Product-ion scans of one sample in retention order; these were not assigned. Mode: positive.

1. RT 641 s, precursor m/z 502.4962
- 120.0473 : 11
- 122.0921 : 12
- 124.0880 : 14
- 132.1010 : 9
- 151.0969 : 11
- 161.1358 : 11
- 193.1950 : 13
- 211.0811 : 9
- 225.1182 : 16
- 244.2451 : 10
- 254.2468 : 9
- 254.2943 : 13
- 258.2787 : 11
- 261.2616 : 10
- 264.2670 : 9
- 271.3142 : 9
- 291.2282 : 9
- 336.3105 : 11
- 348.3548 : 10
- 372.3570 : 11
- 375.2588 : 12
- 404.4125 : 9
- 413.3362 : 10
- 485.3186 : 12
- 500.2693 : 11
- 500.3876 : 13
- 500.5165 : 100
- 502.4917 : 67

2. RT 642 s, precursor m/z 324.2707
- 98.0978 : 5
- 100.0248 : 9
- 113.0961 : 7
- 117.0086 : 9
- 119.0841 : 6
- 121.0598 : 6
- 123.1178 : 8
- 126.0354 : 7
- 128.0654 : 5
- 146.0266 : 11
- 164.1392 : 6
- 172.0431 : 8
- 177.1653 : 5
- 186.2215 : 7
- 190.0329 : 5
- 191.0320 : 6
- 196.1154 : 5
- 210.0974 : 8
- 224.0606 : 5
- 224.1558 : 9
- 237.1059 : 6
- 242.9265 : 6
- 253.1354 : 7
- 255.7101 : 7
- 270.1595 : 6
- 286.3097 : 6
- 322.1573 : 7
- 324.2716 : 100

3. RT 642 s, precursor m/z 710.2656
- 97.1022 : 11
- 132.1033 : 15
- 133.0807 : 11
- 164.0061 : 30
- 166.1164 : 11
- 168.0667 : 10
- 184.0714 : 28
- 230.2444 : 12
- 234.1095 : 10
- 261.1670 : 11
- 264.2746 : 10
- 287.3074 : 12
- 339.2590 : 10
- 389.3051 : 11
- 439.4981 : 19
- 571.4611 : 10
- 595.1439 : 10
- 644.5903 : 13
- 651.2114 : 10
- 667.2380 : 100
- 668.2471 : 22
- 669.2386 : 33
- 669.4695 : 10
- 670.2340 : 17
- 670.2417 : 15
- 685.2371 : 12
- 708.2635 : 14
- 708.6801 : 13

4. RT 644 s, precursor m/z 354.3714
- 96.0822 : 10
- 98.0972 : 10
- 99.1037 : 10
- 102.0888 : 17
- 112.1136 : 15
- 116.1091 : 26
- 119.0839 : 14
- 124.9996 : 21
- 152.1443 : 12
- 172.0872 : 19
- 184.0750 : 12
- 186.2211 : 11
- 195.2252 : 10
- 207.1139 : 14
- 222.1183 : 10
- 224.2447 : 10
- 242.2356 : 12
- 251.1494 : 12
- 254.1449 : 12
- 266.2899 : 12
- 270.0806 : 12
- 284.2857 : 13
- 286.2990 : 10
- 298.3047 : 18
- 324.3261 : 12
- 336.3572 : 26
- 352.3029 : 12
- 354.3718 : 100

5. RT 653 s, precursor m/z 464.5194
- 120.9853 : 10
- 124.0800 : 13
- 131.0361 : 12
- 135.0023 : 13
- 162.9962 : 12
- 171.1395 : 12
- 173.1400 : 12
- 175.1494 : 13
- 177.1070 : 12
- 181.0841 : 12
- 208.1654 : 10
- 235.0897 : 11
- 240.2676 : 10
- 242.2978 : 20
- 244.1052 : 9
- 254.2434 : 11
- 256.2602 : 10
- 267.1064 : 10
- 268.3197 : 10
- 285.1368 : 10
- 345.1979 : 10
- 361.3116 : 11
- 391.1741 : 10
- 417.1924 : 13
- 417.3403 : 10
- 419.2210 : 10
- 439.5150 : 10
- 464.5208 : 100

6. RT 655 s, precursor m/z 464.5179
- 109.0985 : 9
- 111.0966 : 8
- 113.1320 : 9
- 125.1287 : 11
- 135.0023 : 15
- 156.1331 : 9
- 159.1176 : 12
- 179.0674 : 9
- 203.0688 : 11
- 212.2407 : 10
- 219.0922 : 10
- 221.2277 : 9
- 225.2583 : 13
- 240.2721 : 8
- 242.2778 : 9
- 243.2907 : 9
- 245.2214 : 11
- 253.0891 : 12
- 313.3233 : 11
- 330.2027 : 9
- 350.2318 : 11
- 353.2667 : 10
- 366.3699 : 9
- 403.3815 : 8
- 404.8721 : 9
- 415.3551 : 9
- 462.2995 : 10
- 464.5164 : 100

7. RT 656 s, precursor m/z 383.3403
- 98.0682 : 8
- 102.0930 : 9
- 105.0709 : 9
- 109.0673 : 6
- 120.0431 : 20
- 123.1199 : 7
- 124.0746 : 8
- 149.1288 : 6
- 156.0854 : 8
- 157.0730 : 6
- 158.0986 : 6
- 158.1536 : 9
- 159.0874 : 6
- 162.1130 : 10
- 163.1092 : 7
- 179.1472 : 6
- 207.1770 : 5
- 217.0783 : 5
- 225.0733 : 5
- 238.1199 : 7
- 263.1961 : 7
- 265.2059 : 6
- 323.3427 : 5
- 324.3221 : 17
- 325.3336 : 7
- 365.2026 : 7
- 368.3327 : 5
- 383.3409 : 100

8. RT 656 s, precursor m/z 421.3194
- 98.1017 : 12
- 137.1344 : 18
- 155.0837 : 12
- 169.0731 : 12
- 172.1735 : 15
- 183.0932 : 11
- 186.0857 : 15
- 206.0968 : 12
- 221.0533 : 11
- 238.2457 : 14
- 249.1061 : 12
- 255.2301 : 14
- 280.2968 : 12
- 284.3140 : 12
- 306.3043 : 11
- 315.2368 : 13
- 317.1988 : 12
- 321.1474 : 28
- 325.0930 : 15
- 336.1863 : 16
- 342.1133 : 14
- 349.1649 : 13
- 361.2057 : 13
- 362.3779 : 11
- 365.3698 : 16
- 392.3819 : 13
- 403.3144 : 36
- 421.3203 : 100

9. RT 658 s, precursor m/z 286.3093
- 102.0949 : 13
- 119.0838 : 9
- 123.0867 : 11
- 133.0506 : 10
- 137.1308 : 11
- 138.9760 : 8
- 140.0043 : 15
- 146.0583 : 11
- 146.1073 : 9
- 147.0676 : 10
- 156.0828 : 13
- 159.0647 : 13
- 159.1124 : 11
- 174.0551 : 22
- 175.0615 : 100
- 176.0629 : 18
- 184.1976 : 12
- 186.0522 : 25
- 187.0564 : 12
- 188.0674 : 22
- 189.0804 : 15
- 200.0692 : 8
- 202.0912 : 15
- 217.1250 : 9
- 226.0822 : 10
- 230.1203 : 12
- 258.0962 : 13
- 284.1676 : 12

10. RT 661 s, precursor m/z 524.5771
- 98.9878 : 7
- 115.0750 : 7
- 225.1779 : 7
- 238.2511 : 17
- 239.2597 : 7
- 247.2431 : 7
- 250.2523 : 58
- 251.2540 : 13
- 254.2814 : 19
- 255.2869 : 6
- 259.1434 : 8
- 265.2702 : 10
- 268.2642 : 10
- 268.2933 : 11
- 272.2906 : 8
- 282.3150 : 33
- 283.3147 : 10
- 286.3089 : 12
- 411.3825 : 6
- 464.5209 : 8
- 478.5322 : 18
- 480.5165 : 11
- 481.5236 : 7
- 483.4156 : 6
- 506.5355 : 9
- 506.5638 : 14
- 522.5956 : 100
- 524.5805 : 96

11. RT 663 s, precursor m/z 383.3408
- 106.0615 : 13
- 109.0632 : 11
- 113.0960 : 8
- 123.1155 : 5
- 135.1165 : 10
- 139.1097 : 9
- 145.1024 : 4
- 146.1003 : 10
- 147.0871 : 6
- 157.1004 : 11
- 174.0541 : 8
- 195.0977 : 9
- 228.2337 : 12
- 268.1699 : 10
- 281.1595 : 11
- 281.2528 : 7
- 284.3082 : 7
- 294.2823 : 5
- 294.3062 : 11
- 296.3286 : 6
- 324.3347 : 11
- 335.3522 : 6
- 341.1728 : 8
- 345.2238 : 7
- 365.2711 : 5
- 381.1929 : 4
- 383.3398 : 100

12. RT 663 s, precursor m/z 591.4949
- 121.1069 : 5
- 135.1189 : 4
- 137.0565 : 5
- 190.9467 : 4
- 235.2391 : 4
- 252.2665 : 21
- 254.2846 : 5
- 259.2570 : 5
- 264.2674 : 100
- 265.2729 : 23
- 266.2559 : 5
- 282.2775 : 29
- 283.2824 : 5
- 292.2994 : 9
- 308.2940 : 11
- 310.3062 : 4
- 325.3218 : 5
- 327.3408 : 5
- 375.1930 : 5
- 497.4806 : 4
- 529.4493 : 5
- 531.4742 : 14
- 532.4678 : 6
- 544.4762 : 4
- 558.5544 : 6
- 589.4759 : 9
- 589.5393 : 7
- 591.4920 : 33

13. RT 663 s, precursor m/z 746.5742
- 104.1073 : 5
- 135.1188 : 8
- 138.1291 : 6
- 164.0092 : 5
- 173.1243 : 5
- 184.0723 : 100
- 185.0726 : 7
- 252.2718 : 6
- 267.2656 : 5
- 273.1836 : 6
- 282.2806 : 5
- 286.3028 : 6
- 339.2823 : 5
- 480.4301 : 5
- 502.5102 : 5
- 546.5452 : 5
- 550.5014 : 5
- 601.5218 : 8
- 602.5231 : 23
- 603.5369 : 28
- 604.5324 : 9
- 605.5505 : 30
- 606.3107 : 5
- 606.5554 : 11
- 684.5815 : 5
- 704.4837 : 5
- 743.5849 : 6
- 744.5850 : 6

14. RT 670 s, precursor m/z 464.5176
- 98.9855 : 8
- 105.0769 : 9
- 109.1024 : 10
- 124.0854 : 10
- 125.0995 : 11
- 142.1291 : 11
- 182.1473 : 8
- 207.0937 : 12
- 207.1252 : 10
- 212.2287 : 9
- 244.2631 : 9
- 254.2208 : 9
- 254.2439 : 10
- 256.0243 : 9
- 258.2876 : 9
- 269.2969 : 10
- 271.2087 : 12
- 282.3202 : 11
- 286.3071 : 10
- 287.1000 : 12
- 293.2324 : 11
- 334.1477 : 9
- 353.3557 : 9
- 383.3027 : 11
- 395.3086 : 9
- 420.3566 : 9
- 462.3406 : 19
- 464.5165 : 100

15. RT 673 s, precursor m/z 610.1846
- 147.0643 : 14
- 149.0448 : 15
- 167.0554 : 13
- 179.1807 : 8
- 221.0824 : 24
- 222.0841 : 12
- 239.0923 : 30
- 240.0956 : 15
- 266.9994 : 16
- 268.0012 : 9
- 281.0485 : 16
- 282.3186 : 18
- 285.0074 : 19
- 287.0031 : 11
- 299.0611 : 27
- 300.0653 : 12
- 344.9755 : 12
- 355.0670 : 100
- 356.0720 : 30
- 357.0685 : 19
- 400.9820 : 9
- 415.0354 : 10
- 418.9920 : 13
- 419.9964 : 9
- 482.5286 : 9
- 520.5797 : 8
- 608.5142 : 8
- 608.5495 : 9

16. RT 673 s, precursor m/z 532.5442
- 110.0704 : 9
- 120.0754 : 9
- 124.0935 : 12
- 142.8984 : 9
- 148.9810 : 10
- 209.1160 : 10
- 231.1442 : 9
- 235.1661 : 10
- 248.2067 : 9
- 252.2632 : 10
- 258.2723 : 11
- 259.2765 : 11
- 265.2159 : 11
- 268.3073 : 10
- 270.3197 : 11
- 284.2884 : 10
- 286.3097 : 9
- 303.1606 : 11
- 366.3778 : 9
- 441.3008 : 11
- 444.8031 : 12
- 487.3835 : 9
- 505.8785 : 10
- 529.5577 : 15
- 530.3457 : 9
- 530.4824 : 17
- 530.5529 : 21
- 532.5470 : 100

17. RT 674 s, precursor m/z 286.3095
- 97.0981 : 9
- 109.1046 : 9
- 129.9687 : 9
- 134.1098 : 7
- 145.0975 : 9
- 146.0599 : 17
- 147.0636 : 14
- 148.0698 : 8
- 159.0598 : 8
- 159.0899 : 8
- 159.1199 : 10
- 175.0611 : 100
- 176.0727 : 20
- 185.0728 : 9
- 186.0527 : 35
- 186.0830 : 7
- 187.0561 : 11
- 188.0690 : 26
- 189.0746 : 10
- 190.0822 : 7
- 197.0656 : 8
- 201.0848 : 7
- 202.0834 : 7
- 212.0205 : 7
- 243.1524 : 7
- 245.0345 : 8
- 268.2929 : 7
- 270.2833 : 10

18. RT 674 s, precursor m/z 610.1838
- 147.0652 : 26
- 149.0444 : 16
- 221.0809 : 28
- 222.0848 : 6
- 223.0886 : 6
- 239.0909 : 24
- 240.0958 : 6
- 266.9962 : 9
- 281.0501 : 18
- 282.3142 : 8
- 283.3182 : 6
- 285.0081 : 32
- 286.3159 : 8
- 287.0094 : 5
- 299.0603 : 30
- 300.0582 : 9
- 344.9755 : 6
- 355.0680 : 100
- 356.0705 : 37
- 357.0651 : 26
- 358.0556 : 5
- 400.9838 : 7
- 401.9861 : 6
- 415.0364 : 9
- 416.0371 : 9
- 418.9941 : 6
- 506.5612 : 6
- 608.5333 : 6

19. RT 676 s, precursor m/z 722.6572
- 127.0704 : 24
- 140.1406 : 19
- 145.9950 : 18
- 156.0627 : 20
- 184.0717 : 100
- 186.0772 : 18
- 189.0884 : 20
- 259.2788 : 23
- 260.1622 : 18
- 282.2766 : 18
- 286.3019 : 18
- 294.2407 : 19
- 308.2736 : 18
- 361.2694 : 77
- 446.3963 : 20
- 451.3704 : 19
- 483.5267 : 21
- 577.5140 : 22
- 578.5188 : 50
- 627.5422 : 24
- 658.6302 : 28
- 666.4800 : 46
- 702.7050 : 18
- 719.5979 : 38
- 719.8124 : 26
- 720.5774 : 20
- 720.6158 : 23
- 722.6572 : 80

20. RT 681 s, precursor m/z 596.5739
- 125.1354 : 11
- 132.0987 : 19
- 137.1077 : 11
- 173.0844 : 12
- 174.0672 : 15
- 237.2344 : 11
- 252.2663 : 25
- 254.2803 : 20
- 264.2678 : 100
- 265.2696 : 52
- 282.2766 : 31
- 282.3152 : 24
- 283.2602 : 12
- 283.2821 : 13
- 283.3137 : 21
- 285.3316 : 14
- 286.3082 : 19
- 287.3209 : 11
- 292.2967 : 16
- 340.2812 : 13
- 351.1999 : 12
- 448.4243 : 12
- 484.5322 : 12
- 492.5549 : 14
- 493.5461 : 12
- 521.5167 : 12
- 558.5665 : 15
- 593.4994 : 12

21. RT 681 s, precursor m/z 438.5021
- 97.1021 : 7
- 100.0844 : 7
- 123.1156 : 7
- 125.1302 : 9
- 132.0964 : 7
- 154.1001 : 6
- 167.0631 : 7
- 207.1714 : 7
- 252.2626 : 6
- 265.0992 : 7
- 268.3002 : 6
- 270.2819 : 6
- 280.3016 : 11
- 281.0729 : 6
- 281.2985 : 7
- 284.2953 : 13
- 289.3111 : 6
- 309.1745 : 6
- 312.3215 : 12
- 313.3234 : 11
- 354.3886 : 7
- 364.1892 : 8
- 392.3349 : 6
- 392.8864 : 8
- 435.4860 : 6
- 436.4485 : 10
- 436.4822 : 7
- 438.5010 : 100

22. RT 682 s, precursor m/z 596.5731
- 107.0835 : 13
- 111.1176 : 12
- 115.0578 : 19
- 183.1939 : 15
- 198.0801 : 14
- 212.0780 : 13
- 224.1349 : 16
- 225.1598 : 12
- 252.2681 : 20
- 253.2668 : 12
- 254.2801 : 22
- 264.2662 : 100
- 265.2692 : 40
- 280.3002 : 13
- 282.2823 : 67
- 282.3099 : 13
- 284.2908 : 13
- 293.2636 : 13
- 301.1665 : 13
- 311.2926 : 33
- 312.3318 : 21
- 369.3477 : 14
- 482.5248 : 18
- 483.5419 : 18
- 492.5436 : 13
- 510.5613 : 14
- 520.5002 : 13
- 558.5508 : 12

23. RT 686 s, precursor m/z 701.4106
- 104.1094 : 4
- 117.0945 : 6
- 123.0406 : 4
- 149.1238 : 4
- 151.1237 : 5
- 162.0533 : 4
- 184.0724 : 100
- 190.0523 : 4
- 192.1436 : 6
- 208.1109 : 6
- 211.1388 : 4
- 265.1704 : 4
- 286.3139 : 4
- 292.2942 : 5
- 339.2844 : 5
- 368.4009 : 5
- 391.3825 : 4
- 409.2520 : 4
- 482.5152 : 4
- 485.5197 : 5
- 486.4050 : 4
- 495.5714 : 4
- 544.4485 : 4
- 560.4937 : 6
- 561.5624 : 4
- 567.2438 : 4
- 698.5447 : 4
- 701.4131 : 39

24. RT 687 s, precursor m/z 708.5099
- 184.0722 : 20
- 185.0754 : 16
- 205.1075 : 10
- 280.2332 : 10
- 356.2204 : 10
- 496.2716 : 16
- 501.3092 : 14
- 551.3289 : 38
- 552.3336 : 33
- 553.2216 : 9
- 553.3383 : 17
- 586.5364 : 10
- 607.3906 : 97
- 607.5146 : 13
- 608.3978 : 79
- 609.3873 : 22
- 613.4923 : 11
- 639.5012 : 24
- 641.5070 : 9
- 654.0793 : 10
- 663.4562 : 100
- 664.4537 : 39
- 665.4652 : 12
- 669.3074 : 11
- 669.4745 : 15
- 688.4736 : 12
- 704.6252 : 9
- 705.6817 : 13

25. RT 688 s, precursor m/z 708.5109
- 148.0069 : 8
- 184.0715 : 36
- 185.0793 : 12
- 193.1919 : 8
- 424.4508 : 9
- 495.2576 : 9
- 496.2638 : 10
- 551.3282 : 48
- 552.3308 : 10
- 591.3953 : 9
- 607.3903 : 100
- 608.3955 : 47
- 609.2360 : 8
- 639.4974 : 10
- 640.5001 : 21
- 641.4866 : 13
- 653.3732 : 8
- 663.4547 : 85
- 663.9432 : 9
- 664.4552 : 36
- 664.5461 : 9
- 667.2418 : 8
- 687.4828 : 24
- 688.4747 : 10
- 704.7839 : 9
- 705.5090 : 8
- 705.5614 : 9
- 706.5696 : 13

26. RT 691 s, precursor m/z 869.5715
- 48.9684 : 4
- 124.0867 : 19
- 148.0871 : 5
- 149.0685 : 6
- 150.0631 : 10
- 165.1106 : 20
- 165.1466 : 5
- 166.0957 : 4
- 166.1213 : 4
- 201.0680 : 4
- 201.1413 : 4
- 202.1033 : 5
- 202.1576 : 5
- 204.1181 : 6
- 205.0081 : 4
- 205.0581 : 4
- 205.1050 : 10
- 205.1382 : 12
- 205.1775 : 4
- 206.1262 : 12
- 207.1224 : 100
- 208.1075 : 33
- 209.1030 : 44
- 209.1560 : 5
- 210.1148 : 10
- 331.0955 : 4
- 570.4725 : 7
- 867.1103 : 4

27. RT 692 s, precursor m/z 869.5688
- 124.0886 : 3
- 125.0906 : 3
- 138.0587 : 5
- 146.0807 : 3
- 148.0822 : 3
- 150.0665 : 11
- 165.1130 : 17
- 166.0950 : 7
- 170.0979 : 4
- 184.0760 : 3
- 185.0725 : 3
- 203.1314 : 6
- 203.1759 : 3
- 204.1154 : 7
- 205.1139 : 5
- 206.1029 : 5
- 206.1093 : 4
- 207.0336 : 4
- 207.0641 : 4
- 207.1230 : 100
- 208.1062 : 32
- 208.1858 : 3
- 208.8079 : 3
- 209.1033 : 42
- 209.2070 : 4
- 210.1182 : 7
- 211.2162 : 4
- 552.3752 : 4

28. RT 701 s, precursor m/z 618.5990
- 123.1157 : 12
- 124.0870 : 25
- 252.2684 : 22
- 255.2592 : 14
- 262.2578 : 12
- 264.2666 : 25
- 265.1449 : 12
- 279.1536 : 14
- 281.2599 : 13
- 282.2713 : 13
- 298.3104 : 12
- 308.2947 : 12
- 333.9708 : 13
- 364.3187 : 11
- 375.0974 : 14
- 418.4081 : 12
- 425.3042 : 16
- 506.5587 : 12
- 508.5517 : 13
- 516.5085 : 12
- 518.5526 : 16
- 559.5074 : 20
- 560.4995 : 22
- 575.4460 : 12
- 615.5323 : 19
- 616.5099 : 20
- 616.5811 : 30
- 618.6006 : 100

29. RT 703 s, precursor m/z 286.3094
- 129.0568 : 15
- 132.0755 : 17
- 134.0660 : 18
- 134.1028 : 19
- 135.0899 : 23
- 137.0702 : 18
- 146.0585 : 38
- 161.1019 : 16
- 162.0824 : 18
- 174.0534 : 17
- 174.1010 : 19
- 175.0615 : 100
- 175.1176 : 21
- 176.0632 : 25
- 177.0696 : 22
- 185.0943 : 18
- 186.0551 : 57
- 187.0548 : 21
- 188.0661 : 56
- 189.0475 : 26
- 189.0752 : 20
- 199.0601 : 25
- 200.0767 : 22
- 200.1189 : 24
- 211.0893 : 18
- 228.1342 : 18
- 245.1027 : 20
- 245.1428 : 16

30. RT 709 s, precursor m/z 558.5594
- 118.0819 : 6
- 124.0880 : 6
- 137.0541 : 8
- 139.0887 : 7
- 147.1137 : 7
- 151.1189 : 7
- 211.0807 : 8
- 217.1927 : 6
- 219.0982 : 6
- 227.2588 : 6
- 235.1264 : 6
- 239.1858 : 7
- 249.2412 : 6
- 258.2774 : 6
- 271.3174 : 8
- 272.2875 : 10
- 284.2628 : 6
- 286.3198 : 6
- 299.3094 : 14
- 306.2802 : 6
- 318.1593 : 7
- 338.3405 : 6
- 415.0353 : 7
- 437.4962 : 6
- 541.5628 : 6
- 555.5465 : 11
- 556.5806 : 18
- 558.5602 : 100

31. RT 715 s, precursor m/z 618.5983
- 117.0582 : 29
- 124.0846 : 62
- 125.0756 : 24
- 127.1494 : 20
- 166.0928 : 26
- 196.1073 : 22
- 205.1111 : 23
- 231.0901 : 20
- 280.2575 : 26
- 288.2441 : 20
- 299.1660 : 25
- 314.2712 : 49
- 321.2129 : 21
- 323.3113 : 24
- 348.3267 : 21
- 350.3107 : 25
- 364.3947 : 26
- 389.3213 : 24
- 437.3680 : 22
- 485.1134 : 22
- 541.5497 : 24
- 555.5801 : 23
- 557.4444 : 31
- 558.4681 : 23
- 559.5016 : 49
- 615.5738 : 27
- 616.5793 : 53
- 618.6002 : 100

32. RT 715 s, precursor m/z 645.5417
- 108.0630 : 20
- 111.0675 : 22
- 111.0885 : 19
- 149.0321 : 30
- 178.1087 : 19
- 201.1672 : 21
- 206.1601 : 22
- 239.1984 : 23
- 244.1709 : 20
- 255.2339 : 24
- 259.1008 : 20
- 262.2479 : 21
- 264.2690 : 100
- 266.2467 : 22
- 283.2740 : 23
- 286.3089 : 20
- 365.2946 : 20
- 371.2344 : 23
- 373.1980 : 23
- 419.1974 : 22
- 574.5155 : 20
- 584.5522 : 46
- 585.4946 : 34
- 586.4763 : 20
- 586.5244 : 23
- 630.6192 : 19
- 641.5087 : 20
- 645.5352 : 64

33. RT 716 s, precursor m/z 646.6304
- 109.0780 : 42
- 110.0976 : 17
- 112.0856 : 17
- 113.0963 : 13
- 113.1344 : 15
- 124.0882 : 13
- 139.1452 : 13
- 151.0972 : 13
- 152.0811 : 16
- 172.0800 : 14
- 252.2794 : 19
- 264.2676 : 27
- 282.2779 : 13
- 285.2919 : 13
- 310.3052 : 13
- 405.4093 : 13
- 415.3520 : 16
- 466.5308 : 18
- 467.5342 : 17
- 523.5854 : 17
- 536.5744 : 20
- 575.5129 : 13
- 585.5175 : 14
- 631.5682 : 15
- 643.6179 : 20
- 644.3315 : 14
- 644.6042 : 37
- 646.6254 : 100

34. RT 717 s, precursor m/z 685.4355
- 149.0456 : 25
- 221.0832 : 28
- 223.0642 : 22
- 227.1123 : 18
- 239.0968 : 19
- 241.8189 : 17
- 246.1567 : 17
- 267.0075 : 18
- 281.0479 : 19
- 285.0215 : 20
- 295.1006 : 27
- 295.1464 : 19
- 299.0606 : 22
- 341.0232 : 41
- 343.0157 : 24
- 355.0719 : 90
- 356.0706 : 27
- 359.0259 : 67
- 360.0311 : 31
- 361.0264 : 27
- 429.0898 : 58
- 430.0921 : 49
- 476.9993 : 25
- 615.4975 : 35
- 619.5295 : 100
- 620.5498 : 23
- 682.6429 : 26
- 685.4340 : 96

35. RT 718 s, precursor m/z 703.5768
- 109.1029 : 5
- 153.1001 : 6
- 166.0984 : 29
- 167.0997 : 5
- 172.0721 : 6
- 179.0890 : 7
- 184.0726 : 100
- 185.0789 : 7
- 191.1642 : 5
- 208.1085 : 6
- 209.1019 : 6
- 269.2230 : 5
- 290.8996 : 5
- 291.2396 : 5
- 339.2874 : 9
- 364.2657 : 5
- 423.2693 : 5
- 466.5458 : 15
- 467.5368 : 6
- 480.5182 : 6
- 496.5420 : 6
- 532.5046 : 6
- 579.9840 : 7
- 617.4991 : 5
- 633.4929 : 6
- 662.7634 : 5
- 700.6572 : 6
- 701.6058 : 12

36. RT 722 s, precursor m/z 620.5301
- 116.0728 : 19
- 124.0927 : 21
- 205.1060 : 15
- 236.2402 : 14
- 237.1455 : 13
- 248.2033 : 14
- 258.2753 : 16
- 264.2679 : 100
- 264.7399 : 14
- 266.2623 : 15
- 270.9931 : 14
- 276.2379 : 17
- 282.2766 : 20
- 282.3117 : 21
- 285.0595 : 19
- 285.2945 : 30
- 334.3445 : 15
- 340.2994 : 22
- 340.3617 : 15
- 367.2151 : 14
- 464.5333 : 21
- 493.2860 : 15
- 510.5881 : 22
- 560.5249 : 30
- 584.5941 : 21
- 618.0511 : 14
- 618.5933 : 71
- 620.5289 : 83

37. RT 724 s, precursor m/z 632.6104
- 97.0774 : 12
- 98.0710 : 19
- 110.0702 : 10
- 111.0693 : 12
- 125.0663 : 9
- 152.0781 : 15
- 153.1783 : 10
- 250.2463 : 9
- 263.1411 : 11
- 264.2688 : 19
- 265.2570 : 10
- 268.3020 : 11
- 282.2774 : 12
- 297.2599 : 10
- 337.2804 : 12
- 339.2877 : 10
- 347.3283 : 10
- 366.3201 : 13
- 391.3192 : 9
- 429.4539 : 10
- 536.5737 : 16
- 587.5244 : 10
- 592.2222 : 14
- 601.5154 : 14
- 629.6016 : 9
- 630.5844 : 21
- 630.6743 : 12
- 632.6146 : 100

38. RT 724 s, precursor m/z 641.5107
- 111.0901 : 9
- 165.1463 : 9
- 171.0976 : 10
- 175.1517 : 9
- 178.1080 : 9
- 250.2616 : 11
- 252.2626 : 9
- 253.2676 : 10
- 258.2429 : 11
- 264.2642 : 15
- 269.1567 : 9
- 282.2767 : 9
- 287.3055 : 11
- 300.3015 : 9
- 342.2930 : 9
- 350.2647 : 10
- 372.2141 : 9
- 374.2650 : 9
- 425.3232 : 10
- 510.5508 : 10
- 511.5608 : 9
- 520.5740 : 13
- 522.5665 : 9
- 525.5820 : 9
- 602.5882 : 22
- 606.4662 : 10
- 614.1027 : 13
- 641.5143 : 100

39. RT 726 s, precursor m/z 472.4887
- 101.0591 : 18
- 125.0841 : 15
- 143.0788 : 12
- 151.0771 : 14
- 151.1407 : 14
- 195.1364 : 16
- 223.0942 : 11
- 228.2515 : 15
- 231.0894 : 12
- 244.2789 : 15
- 254.2876 : 12
- 260.2661 : 11
- 263.0314 : 14
- 276.1485 : 11
- 312.0645 : 12
- 339.1523 : 11
- 339.3317 : 13
- 341.3708 : 12
- 384.3312 : 12
- 403.3971 : 13
- 406.3571 : 16
- 419.3509 : 12
- 434.2874 : 11
- 469.4776 : 13
- 469.5423 : 81
- 470.3136 : 12
- 470.5525 : 31
- 472.4865 : 100

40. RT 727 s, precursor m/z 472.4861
- 196.9735 : 8
- 213.0116 : 9
- 227.1896 : 7
- 241.0522 : 8
- 255.2943 : 8
- 267.1679 : 7
- 272.3167 : 11
- 286.3193 : 6
- 287.1777 : 9
- 303.1289 : 7
- 306.3076 : 7
- 315.1873 : 8
- 325.2040 : 10
- 363.0970 : 7
- 363.1652 : 8
- 364.2419 : 7
- 424.2543 : 7
- 429.3811 : 10
- 436.3654 : 6
- 441.2125 : 8
- 452.4488 : 9
- 468.5326 : 7
- 469.5383 : 51
- 470.1455 : 6
- 470.3081 : 9
- 470.4645 : 11
- 470.5464 : 34
- 472.4872 : 100

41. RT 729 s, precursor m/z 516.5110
- 137.0587 : 11
- 165.0903 : 11
- 200.0208 : 9
- 223.0943 : 11
- 242.2822 : 14
- 254.1514 : 13
- 255.2332 : 10
- 257.2890 : 14
- 269.3059 : 15
- 270.3187 : 10
- 273.0324 : 10
- 282.3139 : 10
- 284.3215 : 10
- 288.3210 : 10
- 291.1905 : 9
- 309.2546 : 13
- 333.1968 : 11
- 335.1519 : 12
- 383.1592 : 9
- 414.2415 : 10
- 468.3844 : 9
- 471.3447 : 11
- 483.2357 : 10
- 495.5728 : 11
- 497.4537 : 9
- 513.5724 : 18
- 514.5326 : 100
- 516.5156 : 29

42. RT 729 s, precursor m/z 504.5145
- 97.0785 : 33
- 125.0797 : 22
- 151.9066 : 20
- 182.9641 : 23
- 207.1884 : 20
- 227.2017 : 17
- 240.2694 : 44
- 254.2465 : 19
- 255.1221 : 26
- 268.2966 : 17
- 278.2868 : 21
- 296.3319 : 17
- 303.1533 : 23
- 373.2547 : 17
- 403.2416 : 17
- 405.2600 : 21
- 438.2529 : 17
- 456.3857 : 19
- 457.4012 : 17
- 461.3399 : 22
- 475.4797 : 17
- 477.5092 : 18
- 488.5641 : 23
- 501.3785 : 21
- 502.4634 : 16
- 502.4939 : 17
- 502.5413 : 17
- 504.5155 : 100

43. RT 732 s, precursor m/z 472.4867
- 123.0890 : 5
- 135.0783 : 6
- 150.1012 : 4
- 159.1148 : 6
- 162.0559 : 5
- 197.0682 : 5
- 210.0508 : 4
- 213.1246 : 7
- 219.2007 : 6
- 222.1775 : 6
- 244.2880 : 5
- 258.2749 : 6
- 272.3230 : 5
- 283.2127 : 5
- 286.3191 : 4
- 304.2684 : 5
- 304.2962 : 5
- 345.3451 : 4
- 407.2349 : 4
- 427.3140 : 5
- 429.3341 : 5
- 431.6645 : 5
- 442.0392 : 6
- 452.5160 : 6
- 469.5450 : 38
- 470.3262 : 5
- 470.5472 : 7
- 472.4866 : 100

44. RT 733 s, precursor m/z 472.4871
- 97.0627 : 6
- 132.1029 : 7
- 143.0881 : 6
- 153.0846 : 6
- 177.1886 : 7
- 186.9024 : 7
- 195.1167 : 5
- 217.2507 : 7
- 245.2613 : 6
- 251.1176 : 6
- 259.2797 : 8
- 268.0618 : 7
- 301.1450 : 8
- 309.1736 : 7
- 312.1413 : 6
- 336.1746 : 6
- 345.2266 : 6
- 372.2906 : 7
- 405.3033 : 9
- 433.2765 : 6
- 437.5157 : 6
- 451.5013 : 7
- 456.4528 : 5
- 469.5424 : 43
- 470.4681 : 7
- 470.5026 : 7
- 470.5415 : 12
- 472.4855 : 100

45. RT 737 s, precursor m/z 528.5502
- 97.0708 : 10
- 111.0904 : 9
- 123.0450 : 12
- 124.0902 : 12
- 135.1132 : 9
- 149.0707 : 11
- 163.0966 : 8
- 199.2120 : 10
- 218.0842 : 9
- 226.2500 : 18
- 242.9357 : 9
- 253.0689 : 9
- 258.2818 : 12
- 272.2959 : 18
- 272.3265 : 11
- 280.2903 : 11
- 283.3137 : 20
- 284.3212 : 9
- 301.1458 : 9
- 431.4134 : 9
- 486.4094 : 9
- 508.5666 : 8
- 510.4356 : 9
- 525.6049 : 88
- 525.6652 : 16
- 525.7222 : 11
- 526.5904 : 20
- 528.5478 : 100

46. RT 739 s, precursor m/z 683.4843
- 124.0879 : 15
- 135.1178 : 13
- 146.0642 : 14
- 148.9371 : 13
- 149.0851 : 13
- 149.1046 : 14
- 164.0448 : 16
- 165.1644 : 17
- 166.0931 : 17
- 174.1537 : 15
- 197.0741 : 16
- 222.2252 : 13
- 239.0964 : 14
- 264.2663 : 32
- 286.1816 : 13
- 303.2228 : 17
- 320.2331 : 14
- 341.2057 : 18
- 352.9043 : 13
- 361.3152 : 13
- 370.3263 : 14
- 511.5695 : 14
- 597.4734 : 14
- 615.4911 : 100
- 616.5062 : 37
- 650.2675 : 14
- 680.6181 : 26
- 681.6162 : 52

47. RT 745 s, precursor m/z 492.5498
- 98.9204 : 5
- 119.0861 : 4
- 144.1365 : 5
- 149.1239 : 4
- 159.1174 : 5
- 161.1323 : 5
- 166.0930 : 5
- 184.9700 : 4
- 220.1024 : 4
- 224.1049 : 5
- 226.9919 : 4
- 240.2645 : 4
- 242.2047 : 4
- 242.2733 : 4
- 260.1635 : 4
- 266.2764 : 5
- 268.2919 : 7
- 269.3102 : 5
- 272.2674 : 5
- 282.3065 : 4
- 340.3725 : 5
- 403.2015 : 6
- 452.3515 : 4
- 452.4783 : 12
- 453.4918 : 9
- 490.5055 : 6
- 490.5399 : 8
- 492.5487 : 100

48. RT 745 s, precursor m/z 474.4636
- 124.0913 : 6
- 125.0574 : 4
- 132.9865 : 4
- 161.1273 : 5
- 183.1738 : 3
- 271.1501 : 5
- 273.1472 : 5
- 273.9955 : 4
- 286.1747 : 3
- 287.0497 : 7
- 309.1147 : 3
- 319.2661 : 4
- 366.1908 : 3
- 379.2506 : 5
- 387.2792 : 4
- 418.2647 : 3
- 427.3185 : 5
- 428.4410 : 6
- 429.2932 : 4
- 470.4343 : 3
- 472.3569 : 4
- 472.4883 : 100
- 472.8304 : 5

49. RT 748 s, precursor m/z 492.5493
- 122.1029 : 3
- 123.0448 : 5
- 123.1198 : 3
- 124.0856 : 3
- 150.0599 : 3
- 205.1844 : 4
- 215.0997 : 3
- 215.1260 : 4
- 224.2357 : 4
- 227.2524 : 4
- 230.1414 : 3
- 242.2843 : 4
- 254.2910 : 8
- 268.2890 : 4
- 280.1633 : 4
- 282.3185 : 6
- 324.3583 : 3
- 335.3335 : 3
- 363.1234 : 4
- 436.1451 : 4
- 450.4946 : 3
- 452.4843 : 10
- 453.4858 : 6
- 454.4974 : 3
- 455.2648 : 3
- 471.1631 : 5
- 490.5275 : 8
- 492.5492 : 100

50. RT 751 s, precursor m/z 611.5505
- 108.0895 : 13
- 113.1340 : 12
- 137.1308 : 13
- 162.9948 : 13
- 250.2493 : 37
- 251.2425 : 11
- 252.2659 : 20
- 255.0521 : 11
- 258.2367 : 12
- 264.2702 : 15
- 268.2946 : 14
- 282.2836 : 14
- 283.2865 : 11
- 283.3099 : 21
- 285.0424 : 11
- 286.3092 : 24
- 287.3124 : 12
- 296.3395 : 15
- 297.3455 : 15
- 310.3111 : 19
- 335.2581 : 12
- 341.2995 : 12
- 341.3266 : 16
- 361.2658 : 12
- 482.5219 : 18
- 506.5644 : 12
- 552.6094 : 12
- 611.5483 : 100

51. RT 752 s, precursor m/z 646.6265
- 109.0772 : 9
- 110.0691 : 20
- 111.0756 : 13
- 111.0935 : 10
- 124.0881 : 13
- 125.0860 : 13
- 133.1057 : 9
- 163.1014 : 10
- 252.2636 : 16
- 258.2787 : 14
- 264.2668 : 100
- 265.2785 : 10
- 282.2753 : 32
- 282.3070 : 10
- 284.2952 : 9
- 286.3024 : 10
- 287.3158 : 10
- 292.2916 : 17
- 302.3022 : 10
- 349.1646 : 10
- 370.3069 : 10
- 527.4617 : 10
- 527.5256 : 12
- 536.5699 : 14
- 585.5145 : 16
- 589.5257 : 10
- 644.6106 : 14
- 646.6307 : 50

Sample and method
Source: Homo sapiens
Acquired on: maXis
Clinical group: cystic fibrosis
Dose: pH 8.5
Treatment: culture in medium at set pH
Material: cystic fibrosis sputum
Dataset: WinCF pH Experiment Dec 2015
